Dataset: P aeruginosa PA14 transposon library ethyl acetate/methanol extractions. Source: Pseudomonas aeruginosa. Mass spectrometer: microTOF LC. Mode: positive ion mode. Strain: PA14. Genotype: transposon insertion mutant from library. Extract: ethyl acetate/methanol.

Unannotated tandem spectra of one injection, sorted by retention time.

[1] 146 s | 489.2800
(70.0702 0.10)
(86.0960 0.12)
(116.0692 0.33)
(136.0741 0.64)
(147.0756 0.11)
(183.1460 0.61)
(184.1487 0.13)
(211.1429 0.90)
(212.1369 0.09)
(217.1350 0.20)
(230.1426 0.10)
(233.1266 1.00)
(234.1308 0.15)
(245.1236 0.74)
(246.1320 0.24)
(247.0451 0.09)
(261.1220 0.59)
(262.1181 0.14)
(279.1352 0.49)
(342.2018 0.10)
(374.2079 0.21)
(376.1807 0.17)

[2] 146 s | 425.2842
(70.0655 0.07)
(86.0962 0.09)
(116.0678 0.12)
(139.1095 0.05)
(167.1160 0.05)
(169.1345 0.45)
(170.1373 0.13)
(181.0849 0.05)
(183.1478 0.72)
(184.1541 0.12)
(197.1287 0.26)
(211.1432 1.00)
(215.1417 0.22)
(227.1163 0.05)
(243.1156 0.07)
(289.0048 0.05)
(310.2116 0.13)
(311.2189 0.06)
(312.1941 0.07)
(313.1927 0.05)
(339.0959 0.05)
(379.2628 0.05)

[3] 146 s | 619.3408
(120.0764 0.15)
(148.1133 0.09)
(201.1089 0.17)
(226.1214 0.09)
(229.1020 0.25)
(244.1643 1.00)
(245.1596 0.11)
(246.1343 0.08)
(274.0861 0.09)
(300.1743 0.09)
(303.1413 0.08)
(314.1148 0.10)
(342.1726 0.11)
(376.1670 0.27)
(377.1728 0.10)
(391.2345 0.27)
(392.2336 0.13)
(457.1503 0.10)
(488.2803 0.13)
(489.3434 0.10)
(554.0709 0.10)
(617.3256 0.10)

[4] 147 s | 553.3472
(70.0635 0.05)
(167.0805 0.05)
(183.1473 0.13)
(184.1074 0.06)
(195.0783 0.07)
(211.1451 0.17)
(212.1050 0.35)
(213.1104 0.03)
(229.1543 1.00)
(230.1584 0.10)
(239.1376 0.06)
(244.1293 0.05)
(267.1320 0.08)
(292.1315 0.03)
(307.1756 0.04)
(308.1606 0.05)
(309.1478 0.15)
(325.1840 0.20)
(326.1760 0.10)
(343.1975 0.10)
(423.2205 0.05)
(440.2508 0.14)

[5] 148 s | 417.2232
(70.0677 0.06)
(104.0527 0.03)
(113.0695 0.03)
(115.0640 0.03)
(116.0713 0.04)
(120.0801 0.16)
(127.0859 0.63)
(128.0879 0.06)
(155.0820 1.00)
(156.0829 0.10)
(216.1286 0.07)
(217.1299 0.04)
(226.1566 0.05)
(233.0915 0.03)
(244.1674 0.06)
(263.1375 0.04)
(274.1570 0.03)
(302.1476 0.07)
(303.1522 0.04)
(305.1642 0.03)
(372.1301 0.03)
(374.0754 0.03)

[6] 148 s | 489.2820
(70.0655 0.05)
(86.0941 0.07)
(116.0706 0.15)
(120.0829 0.03)
(136.0764 0.25)
(183.1472 0.42)
(184.1525 0.09)
(211.1434 0.79)
(212.1483 0.10)
(229.1570 0.06)
(233.1288 1.00)
(234.1281 0.16)
(244.1297 0.03)
(245.1250 0.11)
(261.1240 0.45)
(262.1287 0.06)
(263.1368 0.07)
(279.1335 0.30)
(280.1372 0.03)
(341.1953 0.04)
(374.2046 0.08)
(376.1858 0.10)

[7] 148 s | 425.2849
(70.0665 0.10)
(86.0926 0.05)
(98.0624 0.08)
(116.0700 0.11)
(140.1404 0.05)
(146.0646 0.05)
(147.1142 0.05)
(169.1312 0.57)
(170.1337 0.06)
(183.1474 0.59)
(197.1301 0.45)
(211.1439 1.00)
(212.1491 0.23)
(215.1372 0.39)
(229.1572 0.06)
(241.1495 0.06)
(246.1241 0.04)
(282.2126 0.05)
(283.2256 0.04)
(308.0326 0.04)
(312.1875 0.07)
(328.2602 0.04)

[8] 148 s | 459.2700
(70.0640 0.28)
(84.0417 0.05)
(86.0992 0.06)
(99.0622 0.05)
(140.1479 0.05)
(154.0832 0.05)
(169.1290 0.27)
(183.1492 0.06)
(187.1196 0.05)
(195.1043 0.07)
(197.1295 0.22)
(199.1360 0.05)
(205.1059 0.05)
(229.1514 0.09)
(247.1051 0.05)
(263.1396 1.00)
(264.1390 0.18)
(303.1632 0.08)
(312.1953 0.07)
(347.1094 0.05)
(360.1880 0.93)
(361.1917 0.13)

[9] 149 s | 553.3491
(70.0637 0.07)
(167.0804 0.10)
(183.1491 0.16)
(184.1085 0.11)
(195.0748 0.06)
(211.1452 0.19)
(212.1042 0.43)
(213.1046 0.04)
(229.1548 1.00)
(230.1588 0.10)
(239.1410 0.05)
(267.1341 0.09)
(307.1765 0.05)
(308.1617 0.08)
(309.1480 0.21)
(310.1490 0.04)
(325.1878 0.23)
(326.1797 0.08)
(343.1999 0.13)
(423.2262 0.03)
(440.2492 0.23)
(441.2543 0.04)

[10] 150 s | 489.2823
(70.0657 0.13)
(86.0947 0.10)
(116.0676 0.11)
(136.0748 0.71)
(137.0808 0.09)
(183.1485 0.60)
(184.1528 0.09)
(211.1423 0.82)
(212.1436 0.10)
(217.1310 0.08)
(229.1562 0.07)
(233.1288 1.00)
(234.1310 0.12)
(245.1264 0.21)
(261.1229 0.68)
(262.1242 0.14)
(263.1396 0.08)
(264.1427 0.05)
(279.1343 0.31)
(280.1349 0.08)
(374.2111 0.14)
(376.1843 0.17)

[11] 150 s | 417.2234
(70.0653 0.06)
(115.0848 0.04)
(116.0727 0.03)
(117.0694 0.03)
(120.0827 0.17)
(127.0863 0.46)
(155.0806 1.00)
(156.0842 0.04)
(179.1263 0.04)
(182.0901 0.03)
(204.1096 0.03)
(217.1371 0.10)
(226.1407 0.04)
(244.1585 0.04)
(263.1378 0.10)
(274.1611 0.06)
(275.0793 0.03)
(302.1563 0.05)
(320.9985 0.03)
(380.1290 0.03)
(386.1677 0.03)
(399.2026 0.03)

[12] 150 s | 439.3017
(70.0657 0.07)
(86.0950 0.10)
(98.0611 0.05)
(116.0708 0.07)
(126.0508 0.03)
(132.0952 0.02)
(142.1474 0.02)
(155.1535 0.02)
(183.1478 0.69)
(184.1499 0.07)
(185.1516 0.02)
(191.0836 0.02)
(195.1095 0.05)
(211.1434 0.55)
(229.1551 1.00)
(230.1587 0.16)
(308.2238 0.02)
(324.2209 0.02)
(326.1074 0.02)
(326.2092 0.73)
(327.2143 0.11)
(328.2220 0.03)

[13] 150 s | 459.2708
(70.0638 0.04)
(72.0820 0.04)
(86.0994 0.02)
(98.0593 0.05)
(120.0838 0.02)
(126.0549 0.04)
(166.0858 0.03)
(167.1178 0.04)
(169.1344 0.36)
(170.1267 0.02)
(195.1132 0.05)
(197.1295 0.25)
(198.1283 0.04)
(217.1338 0.04)
(229.1597 0.05)
(245.1207 0.02)
(263.1392 1.00)
(264.1417 0.14)
(318.2181 0.02)
(360.1908 0.76)
(361.1994 0.14)

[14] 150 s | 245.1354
(91.0539 0.06)
(98.0584 0.23)
(105.0697 0.07)
(112.0283 0.17)
(120.0816 0.57)
(121.0846 0.12)
(125.0634 0.06)
(128.9712 0.06)
(148.0747 0.13)
(153.0646 0.14)
(154.0726 1.00)
(155.0803 0.11)
(165.0728 0.07)
(172.1118 0.20)
(174.0527 0.06)
(183.0634 0.05)
(189.1379 0.05)
(199.1228 0.07)
(217.1292 0.20)
(218.1391 0.05)
(230.1042 0.06)
(231.0818 0.05)

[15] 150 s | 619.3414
(70.0653 0.17)
(147.1109 0.21)
(173.1037 0.19)
(183.1620 0.17)
(201.1029 0.21)
(211.1472 0.16)
(217.1276 0.26)
(218.1391 0.21)
(227.1585 0.18)
(229.1386 0.23)
(244.1625 1.00)
(334.1379 0.12)
(341.1869 0.21)
(342.1904 0.16)
(343.1985 0.13)
(358.1614 0.19)
(376.1668 0.26)
(391.2340 0.42)
(392.2324 0.13)
(488.2924 0.14)
(553.3282 0.17)
(619.3346 0.38)

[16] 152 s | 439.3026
(70.0651 0.09)
(86.0963 0.04)
(98.0596 0.08)
(116.0706 0.02)
(126.0570 0.05)
(167.1529 0.03)
(183.1489 0.51)
(184.1488 0.05)
(195.1142 0.05)
(211.1431 0.40)
(212.1476 0.05)
(229.1541 1.00)
(230.1587 0.10)
(326.2076 0.72)
(327.2087 0.13)
(328.2144 0.03)

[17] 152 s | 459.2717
(70.0663 0.05)
(98.0575 0.03)
(126.0514 0.04)
(153.1378 0.02)
(169.1322 0.26)
(170.1347 0.03)
(195.1102 0.06)
(197.1299 0.17)
(217.1360 0.04)
(245.1353 0.02)
(263.1402 1.00)
(264.1417 0.15)
(265.1440 0.04)
(348.1794 0.02)
(360.1920 0.68)
(361.1999 0.15)

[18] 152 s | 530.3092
(70.0635 0.12)
(104.0528 0.08)
(120.0782 0.10)
(125.0704 0.06)
(127.0868 0.20)
(143.1216 0.06)
(155.0830 0.40)
(156.0826 0.07)
(170.0561 0.06)
(172.0735 0.07)
(215.1366 0.07)
(217.1332 0.20)
(229.1554 1.00)
(230.1570 0.12)
(256.1441 0.06)
(284.1414 0.14)
(286.1804 0.11)
(302.1391 0.15)
(366.2029 0.06)
(376.2152 0.08)
(383.2266 0.15)
(507.1992 0.06)

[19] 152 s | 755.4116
(70.0635 0.07)
(167.0806 0.11)
(175.0660 0.07)
(183.1474 0.11)
(184.1067 0.21)
(203.0635 0.07)
(212.1034 0.92)
(226.1197 0.10)
(229.1545 1.00)
(230.1546 0.22)
(309.1481 0.14)
(310.1508 0.09)
(316.1530 0.10)
(325.1872 0.08)
(343.1981 0.11)
(397.1416 0.07)
(423.2281 0.10)
(440.2477 0.96)
(441.2511 0.15)
(442.2540 0.10)
(472.2477 0.08)
(510.2289 0.09)

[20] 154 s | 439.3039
(70.0651 0.12)
(86.0958 0.07)
(98.0606 0.05)
(116.0714 0.06)
(126.0559 0.03)
(167.1225 0.03)
(183.1489 0.49)
(184.1520 0.04)
(195.1120 0.05)
(211.1435 0.32)
(212.1522 0.02)
(229.1546 1.00)
(230.1584 0.09)
(324.2269 0.02)
(326.2079 0.84)
(327.2093 0.13)

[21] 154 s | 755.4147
(70.0636 0.03)
(86.0933 0.06)
(167.0834 0.04)
(184.1092 0.11)
(195.0768 0.04)
(212.1029 0.54)
(213.1056 0.08)
(229.1554 1.00)
(230.1582 0.08)
(309.1443 0.05)
(316.1511 0.09)
(343.1984 0.10)
(344.1985 0.03)
(413.2084 0.04)
(422.2390 0.03)
(423.2309 0.07)
(440.2512 0.64)
(441.2478 0.11)
(442.2545 0.03)
(482.2285 0.04)
(510.2214 0.04)
(527.2466 0.06)

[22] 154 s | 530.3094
(70.0654 0.11)
(127.0848 0.27)
(152.0803 0.06)
(155.0808 0.33)
(187.1041 0.06)
(217.1320 0.21)
(218.1318 0.10)
(225.0941 0.06)
(228.1725 0.07)
(229.1536 1.00)
(231.1486 0.06)
(245.1220 0.13)
(246.1286 0.07)
(286.1695 0.10)
(302.1515 0.08)
(337.2265 0.09)
(365.2766 0.06)
(371.2196 0.09)
(376.2236 0.09)
(383.2190 0.22)
(384.2283 0.07)
(463.1667 0.07)

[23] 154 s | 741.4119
(155.0788 0.19)
(183.1504 0.32)
(213.0848 0.14)
(217.1336 0.36)
(230.1120 1.00)
(231.1104 0.13)
(240.1637 0.13)
(245.1239 0.09)
(252.1357 0.15)
(268.1563 0.11)
(285.2049 0.13)
(337.2235 0.28)
(365.2181 0.31)
(366.2304 0.11)
(371.2156 0.13)
(399.2050 0.12)
(484.2856 0.23)
(485.3016 0.11)
(512.2867 0.51)
(513.2883 0.16)
(594.3282 0.14)
(724.3615 0.08)

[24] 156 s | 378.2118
(70.0651 0.39)
(86.0951 0.66)
(97.0428 0.13)
(120.0844 0.12)
(125.0680 0.21)
(150.0514 0.17)
(157.0585 0.51)
(167.0805 0.66)
(175.0685 0.23)
(178.0531 0.11)
(184.1053 0.37)
(201.1157 0.19)
(203.0665 0.17)
(212.1040 0.49)
(213.1057 0.12)
(229.1524 1.00)
(230.1605 0.12)
(239.1411 0.15)
(264.1325 0.12)
(270.1485 0.13)
(288.1520 0.12)
(309.1440 0.47)

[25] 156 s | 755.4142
(86.0957 0.07)
(167.0816 0.10)
(184.1076 0.15)
(195.0761 0.09)
(203.0683 0.06)
(212.1041 0.68)
(213.1046 0.07)
(229.1548 0.99)
(230.1576 0.16)
(309.1501 0.09)
(316.1493 0.07)
(325.1887 0.05)
(326.1755 0.04)
(343.1970 0.08)
(413.2041 0.05)
(414.1688 0.03)
(423.2272 0.07)
(440.2498 1.00)
(441.2528 0.15)
(442.2580 0.04)
(482.2275 0.04)
(527.2429 0.07)

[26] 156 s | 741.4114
(155.0806 0.51)
(183.1479 0.38)
(217.1319 0.28)
(230.1145 1.00)
(231.1170 0.11)
(240.1712 0.19)
(244.1321 0.09)
(245.1257 0.18)
(252.1361 0.09)
(269.1597 0.08)
(284.1445 0.08)
(302.1513 0.14)
(337.2267 0.40)
(338.2194 0.10)
(365.2185 0.49)
(399.1997 0.09)
(484.2910 0.61)
(485.2902 0.09)
(497.2755 0.08)
(512.2874 0.52)
(513.2926 0.21)
(594.3263 0.09)

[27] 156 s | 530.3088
(70.0697 0.08)
(127.0881 0.21)
(155.0790 0.32)
(156.0919 0.16)
(211.0893 0.06)
(215.1449 0.07)
(217.1389 0.09)
(229.1555 1.00)
(230.1578 0.21)
(244.1541 0.09)
(245.1285 0.12)
(252.1330 0.07)
(274.1543 0.11)
(284.1389 0.12)
(286.1743 0.11)
(302.1541 0.07)
(303.1516 0.07)
(367.2655 0.08)
(383.2283 0.30)
(384.2274 0.07)
(395.1632 0.08)
(530.3013 0.08)

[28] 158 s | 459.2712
(70.0660 0.06)
(72.0785 0.08)
(98.0611 0.05)
(166.0893 0.03)
(169.1330 0.24)
(195.1101 0.05)
(197.1255 0.11)
(198.1255 0.03)
(215.1368 0.03)
(217.1342 0.02)
(263.1395 1.00)
(264.1416 0.07)
(360.1929 0.54)
(361.2011 0.14)
(362.1939 0.02)
(364.2184 0.03)

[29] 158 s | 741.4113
(155.0820 0.46)
(165.0645 0.21)
(183.1528 0.45)
(212.1001 0.15)
(217.1355 0.21)
(230.1141 1.00)
(231.1205 0.15)
(240.1742 0.25)
(244.1323 0.15)
(252.1341 0.24)
(284.1381 0.19)
(337.2188 0.53)
(338.2164 0.14)
(365.2192 0.63)
(399.2006 0.20)
(415.2280 0.17)
(440.2564 0.23)
(467.2617 0.19)
(484.2915 0.49)
(485.2888 0.21)
(512.2831 0.91)
(594.3220 0.23)

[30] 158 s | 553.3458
(70.0707 0.05)
(86.0934 0.04)
(126.0531 0.05)
(138.0582 0.04)
(157.1127 0.05)
(167.0863 0.09)
(183.1485 0.15)
(184.0996 0.04)
(195.1520 0.04)
(200.1400 0.12)
(201.1294 0.07)
(211.1469 0.07)
(224.1484 0.04)
(229.1541 1.00)
(230.1546 0.12)
(244.1259 0.05)
(289.0158 0.06)
(326.1113 0.04)
(326.2072 0.93)
(327.2129 0.16)
(340.1064 0.04)
(344.1828 0.04)
